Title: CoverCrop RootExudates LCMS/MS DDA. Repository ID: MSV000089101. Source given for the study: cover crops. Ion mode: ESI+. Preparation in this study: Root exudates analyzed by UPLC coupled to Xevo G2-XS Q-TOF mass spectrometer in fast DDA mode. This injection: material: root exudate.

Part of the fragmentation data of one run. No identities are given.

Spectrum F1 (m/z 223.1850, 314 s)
strong (>30%): 97.9683 141.1403 142.1320 208.1129 209.1183
medium (5-30%): 79.9921 83.0866 147.0186 208.1221 209.1261

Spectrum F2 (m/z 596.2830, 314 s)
strong (>30%): 87.0437 89.0596 144.1080 286.1210 362.2089 422.1142 479.1559 539.1963 555.1671 560.3421

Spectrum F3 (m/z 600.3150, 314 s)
strong (>30%): 89.0599 89.0650 133.0852 261.1382 305.1586 306.1558 437.2468 519.2288 554.2087 572.3803

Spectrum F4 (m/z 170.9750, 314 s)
strong (>30%): 127.0547 154.0673
medium (5-30%): 72.0434 77.0369 101.0392 128.0458 128.0509 128.0643 141.0731 156.1016

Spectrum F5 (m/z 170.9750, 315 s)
strong (>30%): 127.0520 127.0613 128.0533 154.0618 154.0705
medium (5-30%): 128.0471 128.0615 141.0702 156.0815 157.0953

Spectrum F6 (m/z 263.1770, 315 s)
strong (>30%): 99.0555 181.1343
medium (5-30%): 164.1068
weak (<5%): 70.0301 146.0968 149.0235 164.1148 165.1136 182.1337 205.0494

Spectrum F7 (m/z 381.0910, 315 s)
strong (>30%): 149.0236 207.0661
medium (5-30%): 150.0267 189.0566
weak (<5%): 99.0098 121.0286 157.0537 208.0677

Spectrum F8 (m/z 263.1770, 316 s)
strong (>30%): 99.0559 181.1340
medium (5-30%): 149.0220 164.1084 182.1392
weak (<5%): 83.0849 98.1017 100.0589 146.0995 166.1277

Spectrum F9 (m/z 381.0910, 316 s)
strong (>30%): 149.0239 207.0660
medium (5-30%): 150.0265 189.0555
weak (<5%): 157.0484 208.0688 265.0374

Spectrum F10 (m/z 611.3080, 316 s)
strong (>30%): 133.0894

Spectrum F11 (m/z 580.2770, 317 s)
strong (>30%): 89.0602 133.0846 133.0930 177.1138
medium (5-30%): 149.0236 193.0493 325.1301 371.2359 415.2459 545.2522

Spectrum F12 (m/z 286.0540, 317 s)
strong (>30%): 106.0312 123.0558
medium (5-30%): 78.0343 91.0535 105.0430 188.1216 199.1337 205.1345 206.1322 229.1439

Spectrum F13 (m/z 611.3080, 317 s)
strong (>30%): 133.0846

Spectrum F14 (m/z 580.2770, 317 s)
strong (>30%): 133.0862
medium (5-30%): 89.0600 149.0209 149.0295 177.1127 193.0492 221.1385 281.1048 415.2589 545.2750

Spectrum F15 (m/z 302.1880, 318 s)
strong (>30%): 138.0683 220.1472
medium (5-30%): 111.0604 138.0612 139.0702 147.0976 177.1378 182.0343 203.1247 242.0577

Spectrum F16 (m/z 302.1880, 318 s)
strong (>30%): 138.0663 138.0717 220.1454
medium (5-30%): 111.0637 123.0889 220.1289 220.1687 221.1723 235.1627 240.1476

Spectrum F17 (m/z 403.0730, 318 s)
strong (>30%): 149.0247 207.0654
medium (5-30%): 197.0432 229.0589 255.0849 255.0950 265.1102 303.1370 305.0941 321.0950

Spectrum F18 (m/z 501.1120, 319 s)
strong (>30%): 121.0241 121.0309 219.0262 269.0390
medium (5-30%): 295.0758 327.0824 424.7785 425.0695 425.0877 426.0938

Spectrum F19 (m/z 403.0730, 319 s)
strong (>30%): 149.0237 197.0480 207.0669 255.0849
medium (5-30%): 149.0343 265.1064 285.1219 303.0794 303.1328 316.1474

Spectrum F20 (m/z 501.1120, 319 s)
strong (>30%): 121.0236 219.0253 425.0800
medium (5-30%): 119.0078 207.0676 269.0354 269.0508 295.0765 327.0780 426.0921

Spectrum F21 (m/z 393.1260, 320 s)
strong (>30%): 215.0533 219.1031 273.0943 289.1059
medium (5-30%): 273.1083 274.0993 289.1280 335.1015 335.1151 347.1745

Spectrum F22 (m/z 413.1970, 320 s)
strong (>30%): 98.1018 156.0612 156.1437 182.1276 231.1789 314.1777 332.1845 332.1974 373.2147 395.1544

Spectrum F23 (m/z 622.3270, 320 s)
strong (>30%): 89.0565 112.1133 133.0858 147.0844 200.1565 393.1946 435.2213 437.2371 449.2421 527.9040

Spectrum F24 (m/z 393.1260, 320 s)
strong (>30%): 215.0521 273.0947
medium (5-30%): 215.0642 219.0998 231.0983 289.1060 289.1255 289.1384 302.1511 335.1122

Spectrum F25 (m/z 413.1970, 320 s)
strong (>30%): 73.8777 112.1133 114.0916 188.1140 207.0654 266.1453 273.1514 287.1723 292.2293 331.1447

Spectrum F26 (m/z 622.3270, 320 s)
strong (>30%): 89.0589 133.0902 305.1625 437.2310 481.2585 525.2997 551.7752 575.2917 575.3924 622.3352

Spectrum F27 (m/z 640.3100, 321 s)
strong (>30%): 136.0778 149.0284 223.1435 289.1206 319.0773 331.0958 460.2397 463.1181 520.2544 555.1654

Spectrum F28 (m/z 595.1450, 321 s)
strong (>30%): 207.0648 229.0512 343.0962 363.0714 381.1197 403.1008 491.1057 559.3601
medium (5-30%): 273.0979 285.0549

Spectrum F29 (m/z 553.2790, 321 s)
strong (>30%): 207.0689 265.1098 325.2542 396.1811 536.2777
medium (5-30%): 175.0806 211.1041 253.0037 277.1261 536.3272

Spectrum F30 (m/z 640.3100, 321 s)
strong (>30%): 181.0866 243.1226 248.0627 254.1838 299.9915 461.1755 593.3870 595.1326 604.7048 622.3468

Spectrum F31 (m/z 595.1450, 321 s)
strong (>30%): 157.0556 229.0499 263.0373 342.1467 363.0659 363.0800 381.1209 403.1075 421.1299 434.0638

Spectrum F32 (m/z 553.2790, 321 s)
strong (>30%): 157.0497 207.0661 310.1978 330.1124 343.1750 418.1722 439.1315 444.0749 481.3694 509.2396

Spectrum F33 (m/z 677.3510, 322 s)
strong (>30%): 116.1126 219.1240 235.1205 332.1764 339.1311 380.1698 441.0464 563.2216 623.2902 652.3289

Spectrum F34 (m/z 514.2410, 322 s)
strong (>30%): 207.0567 207.0669 253.1196 265.1156 304.0588 312.2225 335.9945 343.0979 381.7354 431.9098

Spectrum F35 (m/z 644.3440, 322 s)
strong (>30%): 211.0811 353.1919 433.1343 472.7151 565.2152 573.4094 583.3029 596.7722 598.2841 644.3459

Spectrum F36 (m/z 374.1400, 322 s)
strong (>30%): 292.0965
medium (5-30%): 147.0512 230.1241 235.1489 274.0969 293.1023 313.1986 356.2409 356.2553
weak (<5%): 122.0629

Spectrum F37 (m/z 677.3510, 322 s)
strong (>30%): 89.0598 89.0653 177.1206 310.1058 412.1798 543.3503 619.1951 655.3386 660.2995

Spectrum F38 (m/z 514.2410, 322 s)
strong (>30%): 152.1109 157.0483 192.1091 207.0630 265.0999 324.7567 398.1036 457.1912 497.2887 514.2410

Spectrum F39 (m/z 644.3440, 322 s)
strong (>30%): 133.0841 207.0631 258.1551 285.1565 334.2104 349.1805 393.2177 545.2449 634.8344 644.3533

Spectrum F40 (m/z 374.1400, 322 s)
strong (>30%): 292.0971
medium (5-30%): 149.0229 274.0838 293.0964 293.1094 313.2009
weak (<5%): 55.0618 229.0803 292.1601 292.1906

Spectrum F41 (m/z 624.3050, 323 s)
strong (>30%): 133.0845 133.0909 459.2760
medium (5-30%): 89.0647 177.1098 177.1198 237.0783 281.1034 459.2939 589.2928

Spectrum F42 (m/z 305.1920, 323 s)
strong (>30%): 223.1453
medium (5-30%): 55.0582 94.0643 121.0773 122.0840 150.1305 178.1240 188.1168 224.1530 225.1044

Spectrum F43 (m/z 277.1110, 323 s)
strong (>30%): 105.0343 201.0528
medium (5-30%): 162.1115 173.0560 175.1171 177.0654 195.1585 201.0409 218.1264 248.1484

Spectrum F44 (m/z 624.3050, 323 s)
strong (>30%): 133.0872 177.1139
medium (5-30%): 89.0604 149.0250 193.0481 281.1030 281.1151 325.1278 589.2845 624.3056

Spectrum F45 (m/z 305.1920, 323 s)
strong (>30%): 223.1464
medium (5-30%): 94.0644 121.0753 122.0824 123.0561 133.0637 149.0314 165.1287 224.1452
weak (<5%): 121.0850

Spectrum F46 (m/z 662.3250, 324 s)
strong (>30%): 89.0595 133.0846 290.2336 305.2498 479.2309 628.1927 633.3237 633.3439 633.8264 644.4146

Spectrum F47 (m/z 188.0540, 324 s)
strong (>30%): 106.0049 106.0119 128.0638
medium (5-30%): 105.0692 129.0715 133.1039 145.0663 147.0818 159.0797 173.0235

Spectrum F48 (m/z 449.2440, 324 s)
strong (>30%): 110.0272 207.0732 237.0786 243.0916 265.1113 306.0936 309.0045 374.1180 431.2221 432.1622

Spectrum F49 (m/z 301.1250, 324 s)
strong (>30%): 107.0492 153.1426 160.0787 162.1225 162.1309 219.1175 220.1353 220.1698 260.1200 260.1339

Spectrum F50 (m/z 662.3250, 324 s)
strong (>30%): 89.0562 133.0874 149.0250 187.1366 239.1522
medium (5-30%): 177.1121 337.2391 476.1085 614.3179 644.3229

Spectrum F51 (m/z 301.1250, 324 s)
strong (>30%): 107.0507 153.1391 162.1276 220.1390 220.1717 260.1237
medium (5-30%): 160.0713 219.1148 243.0707 255.1623

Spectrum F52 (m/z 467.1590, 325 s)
strong (>30%): 181.0298 411.0995
medium (5-30%): 152.1162 175.0140 207.0687 355.0217 355.0400 409.1386 409.1568 410.1641

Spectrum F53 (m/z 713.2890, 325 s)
strong (>30%): 565.2839
medium (5-30%): 86.1006 207.0644 419.0681 461.1121 524.2931 588.1393 596.2048 623.0536 655.4815

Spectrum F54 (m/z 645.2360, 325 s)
strong (>30%): 207.0706 294.0550 410.1669 410.2901 497.2233 497.2413 498.2196 548.7623 602.3300 602.3525

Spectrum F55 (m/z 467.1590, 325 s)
strong (>30%): 181.0286 355.0338 411.0966 449.2406
medium (5-30%): 224.0654 278.0544 313.1201 318.1505 362.1221 430.2116

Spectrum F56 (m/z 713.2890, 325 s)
strong (>30%): 229.1243 310.3759 420.6722 463.2453 483.1232 488.2766 529.5856 565.2868 565.3000 633.7228

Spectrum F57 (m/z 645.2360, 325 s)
strong (>30%): 127.0807 135.0807 207.0678 437.2286 464.1039 502.9871 552.0900 582.2460 599.2139 631.4377

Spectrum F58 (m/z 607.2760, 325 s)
strong (>30%): 607.2842
medium (5-30%): 162.0921 207.0695 361.0301 459.1847 462.2174 517.3578 556.1856 562.2749 589.3416

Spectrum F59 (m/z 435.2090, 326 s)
strong (>30%): 149.0257 265.1080
medium (5-30%): 207.0659 222.1549 224.0854 240.1902 266.1182 351.1413 354.1492 417.2697

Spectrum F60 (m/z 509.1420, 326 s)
strong (>30%): 207.0675 232.0716 265.0974 265.1134 295.1148
medium (5-30%): 119.0568 245.0754 443.7742 456.4129 474.1578

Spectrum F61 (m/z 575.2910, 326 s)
strong (>30%): 127.0790 256.1606 265.1134 361.0168 398.1481 425.1380 502.7574 518.3140 557.1687 567.4419

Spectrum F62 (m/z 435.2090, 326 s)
strong (>30%): 207.0664 265.1092
medium (5-30%): 114.0947 149.0210 149.0295 189.0556 229.0491 255.0675 287.1231 354.1819

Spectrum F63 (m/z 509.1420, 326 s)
strong (>30%): 207.0647 265.1050 295.1196
medium (5-30%): 181.0703 229.0653 232.0727 247.0689 261.0834 451.1243 479.7636

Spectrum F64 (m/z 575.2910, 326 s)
strong (>30%): 207.0674 265.1068 277.0770 293.1088 293.1334 300.9436 305.1137 475.9785 534.2095
medium (5-30%): 331.0936

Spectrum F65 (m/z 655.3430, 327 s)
strong (>30%): 655.3468
weak (<5%): 89.0588 133.0886 199.1012 207.0635 218.1075 363.0746 466.6811 509.1368 527.1750

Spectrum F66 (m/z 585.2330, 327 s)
strong (>30%): 97.0681 157.0473 207.0732 265.1114 301.1404 362.2011 375.0783 390.0685 491.9577 551.2869

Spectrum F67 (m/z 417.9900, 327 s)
strong (>30%): 149.0224 176.1533 207.0663 220.9667 223.1312 223.1505 229.0443 254.0793 263.1361 319.1656

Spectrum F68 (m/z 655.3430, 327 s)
strong (>30%): 655.3499
weak (<5%): 89.0586 89.0647 133.0836 175.1568 223.1092 247.0552 511.1715 614.4547 637.4492

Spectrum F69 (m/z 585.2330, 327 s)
strong (>30%): 149.0296 207.0592 207.0685 237.0773 239.2000 265.1037 347.1299 355.2041 504.2050 514.0303

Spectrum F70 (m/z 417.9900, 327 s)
strong (>30%): 97.0279 98.0745 149.0216 207.0672 223.1338 224.1303 255.0630 255.0794 263.1318 318.1899

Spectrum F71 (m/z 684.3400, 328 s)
strong (>30%): 128.0772 435.0891 532.0280 576.2775 593.3122 618.7831 621.1895 663.8351 664.9098 667.1447

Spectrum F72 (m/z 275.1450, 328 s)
strong (>30%): 148.0775 176.0704 178.0875
medium (5-30%): 177.0731 177.0824 193.0978 194.1120 194.1218
weak (<5%): 108.0609 133.0692

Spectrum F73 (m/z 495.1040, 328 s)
strong (>30%): 149.0279 204.9718 207.0639 207.0752 229.0479 263.0228 263.0344 321.0652 367.1677 449.1927

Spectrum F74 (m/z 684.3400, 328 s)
strong (>30%): 215.0852 243.1303 395.9660 505.1653 541.2018 551.1400 579.0743 644.0477 655.8542 675.4672

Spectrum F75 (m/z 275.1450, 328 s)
strong (>30%): 148.0774 176.0696 176.0786 194.1208
medium (5-30%): 97.0305 131.0925 149.0794 164.1053 178.0841 193.0974

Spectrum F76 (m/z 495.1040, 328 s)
strong (>30%): 112.1136 149.0269 204.9792 204.9879 207.0641 263.0193 263.0311 265.1049 266.1493 321.0703

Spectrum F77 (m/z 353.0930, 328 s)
strong (>30%): 87.0524 121.0625 143.0894 191.0817 255.0821 271.1090 271.1404 271.1547 272.1279 272.1560

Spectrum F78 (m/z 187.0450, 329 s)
strong (>30%): 91.0569 105.0719 116.0643 129.0329 129.0680 129.0859 130.0745 141.0694 145.1118
medium (5-30%): 105.0336

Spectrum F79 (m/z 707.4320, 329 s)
strong (>30%): 89.0596 133.0838 133.0911 177.1111 177.1224
medium (5-30%): 118.0903 131.0702 634.4607 678.3836 707.4246

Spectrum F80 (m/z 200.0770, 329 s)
strong (>30%): 94.0658 107.0510
medium (5-30%): 77.0417 79.0546 108.0532 109.1094
weak (<5%): 78.0420 96.9634 99.0131 116.9248

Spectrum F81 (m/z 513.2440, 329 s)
strong (>30%): 149.0250 207.0632 215.0896 265.1161 280.0174 353.1214 367.1447 396.1952

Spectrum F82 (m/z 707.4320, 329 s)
strong (>30%): 133.0869 177.1133
medium (5-30%): 89.0599 147.0885 221.1523 493.2539 685.3289 685.3470 685.3693 707.4381

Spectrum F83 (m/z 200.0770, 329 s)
strong (>30%): 94.0655 107.0500
medium (5-30%): 72.9398 77.0385 79.0569 93.0586
weak (<5%): 68.0568 89.9421 129.0701 157.0690

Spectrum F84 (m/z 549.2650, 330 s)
strong (>30%): 341.7699 449.3454
medium (5-30%): 133.0840 237.0827 265.1042 265.1147 321.1351 390.0049 433.1234 486.0580

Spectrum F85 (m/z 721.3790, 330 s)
strong (>30%): 151.0312 191.1426 391.2108 451.2009 515.1437 538.3696 575.1135 619.4012 628.1310 719.0590

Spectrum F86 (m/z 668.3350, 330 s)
strong (>30%): 133.0877 177.1112
medium (5-30%): 89.0578 134.0871 149.0250 175.1026 281.0990 325.1225 459.2877 503.3044

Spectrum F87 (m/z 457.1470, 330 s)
strong (>30%): 149.0243 207.0671 265.1091
medium (5-30%): 99.0110 157.0464 174.9964 290.1950 299.1262 415.1985 439.1989

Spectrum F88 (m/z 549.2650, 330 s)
strong (>30%): 265.1076 449.3458
medium (5-30%): 112.1124 173.0631 207.0656 265.1215 279.1423 296.0168 436.1674 450.2006

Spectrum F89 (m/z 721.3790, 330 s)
strong (>30%): 721.3890
weak (<5%): 143.1083 219.1284 353.2050 406.0998 548.0550 582.6638 697.9684 704.3419 710.8661

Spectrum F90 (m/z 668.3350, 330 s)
strong (>30%): 89.0599 133.0868 177.1141
medium (5-30%): 193.0572 221.1414 237.0791 281.1016 503.3030 633.3131 634.3167

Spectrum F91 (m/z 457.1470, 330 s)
strong (>30%): 121.0207 121.0288 149.0242 157.0504 174.9979 207.0652 207.0739 234.0094 265.1039 265.1202

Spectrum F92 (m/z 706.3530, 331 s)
strong (>30%): 133.0871 176.0710 177.1132 213.1820 385.1307 479.1542 524.2802 550.8558 608.2272 641.9351

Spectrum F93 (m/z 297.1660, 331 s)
strong (>30%): 107.0524 109.0772 191.1566
medium (5-30%): 82.0667 83.0865 110.0900 188.1060 197.0880 227.1443
weak (<5%): 215.1288

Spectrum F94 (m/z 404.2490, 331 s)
strong (>30%): 322.1988 322.2119
medium (5-30%): 248.2005 259.1364 276.1918 276.2036 288.1935 312.1122 323.1988 363.1761

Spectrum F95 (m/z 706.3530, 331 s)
strong (>30%): 133.0888 575.7173
medium (5-30%): 87.0437 177.1148 187.1372 493.0950 525.2686 661.1968 676.8250 677.3534

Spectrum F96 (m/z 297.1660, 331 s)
strong (>30%): 107.0541 191.1564
medium (5-30%): 78.0408 82.0630 82.0692 107.0469 109.0704 109.0773 174.0713 188.1033

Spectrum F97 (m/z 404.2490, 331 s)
strong (>30%): 112.1150 188.1144 215.0948 276.2030 304.0964 304.1888 322.1982 363.1686
medium (5-30%): 245.1283 282.1773

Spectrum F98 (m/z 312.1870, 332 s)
strong (>30%): 138.0917
medium (5-30%): 83.0853 83.0911 110.0928 110.0988 110.1043 110.9814 117.0667 197.1218 230.1608

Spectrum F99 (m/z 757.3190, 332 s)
strong (>30%): 757.3237
weak (<5%): 178.1107 276.1317 479.1593 483.1155 554.2505 609.3034 609.3242 630.2040 699.3539

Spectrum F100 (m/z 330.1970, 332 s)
strong (>30%): 138.0932
medium (5-30%): 95.0900 100.1161 110.0955 110.1024 139.0758 139.0948 238.1846 248.1682 249.1557

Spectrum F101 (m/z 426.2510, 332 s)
strong (>30%): 215.1280
medium (5-30%): 99.0422 114.0871 114.0935 131.0913 207.0730 216.1337 301.1595 345.1429 345.2193

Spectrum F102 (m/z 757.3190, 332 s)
strong (>30%): 757.3287
weak (<5%): 157.0515 174.1567 207.0621 471.1307 569.4641 609.3015 611.0349 656.6833 740.3324

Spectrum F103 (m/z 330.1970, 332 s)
strong (>30%): 83.0835 138.0900 248.1675 249.1605 330.2007
medium (5-30%): 110.1004 129.0688 139.0951 149.0710 222.1497

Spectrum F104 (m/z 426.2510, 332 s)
strong (>30%): 215.1293
medium (5-30%): 97.1090 114.0906 216.1304 259.1461 268.2062 301.1611 303.1837 345.1506 383.2399

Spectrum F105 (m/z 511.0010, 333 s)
strong (>30%): 207.0663 229.0491 229.0611 317.0663
medium (5-30%): 143.1138 155.1353 240.0938 301.1973 391.1653 465.1870

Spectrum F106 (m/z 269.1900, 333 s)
strong (>30%): 149.0243
medium (5-30%): 103.0555 107.0920 121.0282 124.1107 125.1015 150.0294 152.1024 205.0660 227.1850

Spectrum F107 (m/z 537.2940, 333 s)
strong (>30%): 265.1080
medium (5-30%): 149.0249 184.1119 207.0607 207.0720 207.0789 229.0496 313.1372 455.4461 508.3014

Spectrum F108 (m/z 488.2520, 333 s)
strong (>30%): 112.1111 133.0874 207.0620 207.0728 228.0889 229.0538 251.0943 265.1064 406.1673 444.2239

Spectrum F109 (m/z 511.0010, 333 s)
strong (>30%): 207.0685 229.0460 229.0554 229.0654 317.0639
medium (5-30%): 112.1122 149.0231 149.0353 429.1608 430.1131

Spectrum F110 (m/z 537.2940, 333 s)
strong (>30%): 207.0686 265.1080
medium (5-30%): 112.1116 265.1215 337.1836 360.2044 390.1973 390.2265 421.1153 479.1497

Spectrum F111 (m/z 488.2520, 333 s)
strong (>30%): 149.0247 207.0750 251.1017 265.1089 488.2463
medium (5-30%): 207.0638 226.0829 229.0500 231.2354 407.1844

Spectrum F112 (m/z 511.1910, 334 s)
strong (>30%): 149.0219 207.0627 207.0711 229.0469 230.0524 317.0696
medium (5-30%): 275.9688 340.9471 454.2812 495.1940

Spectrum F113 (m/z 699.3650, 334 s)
strong (>30%): 133.0810 168.0363 178.1160 365.1702 387.1928 557.2233 560.8508 598.2036 631.9686 679.2513

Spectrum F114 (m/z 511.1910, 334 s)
strong (>30%): 207.0639 229.0547 265.1105
medium (5-30%): 97.0725 111.0111 112.1094 149.0248 229.0453 301.1204 349.1818

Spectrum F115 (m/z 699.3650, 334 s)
strong (>30%): 699.3713
weak (<5%): 89.0622 133.0843 265.1358 318.1511 375.2016 383.1645 571.2802 601.7198 690.9026

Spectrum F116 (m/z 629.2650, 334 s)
strong (>30%): 629.2585
medium (5-30%): 174.0371 265.1107 428.0741 479.1538 510.8847 513.1471 582.3121 582.3919 616.3165

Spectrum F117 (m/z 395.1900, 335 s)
strong (>30%): 112.1121 133.0842 142.0524 244.7224 270.1639 313.1656 314.1444 373.1880 373.2091 393.2162

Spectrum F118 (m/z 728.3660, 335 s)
strong (>30%): 177.1145 244.1462 298.2314 379.1480 431.3105 526.2429 554.7859 682.2083 684.1945 704.3588
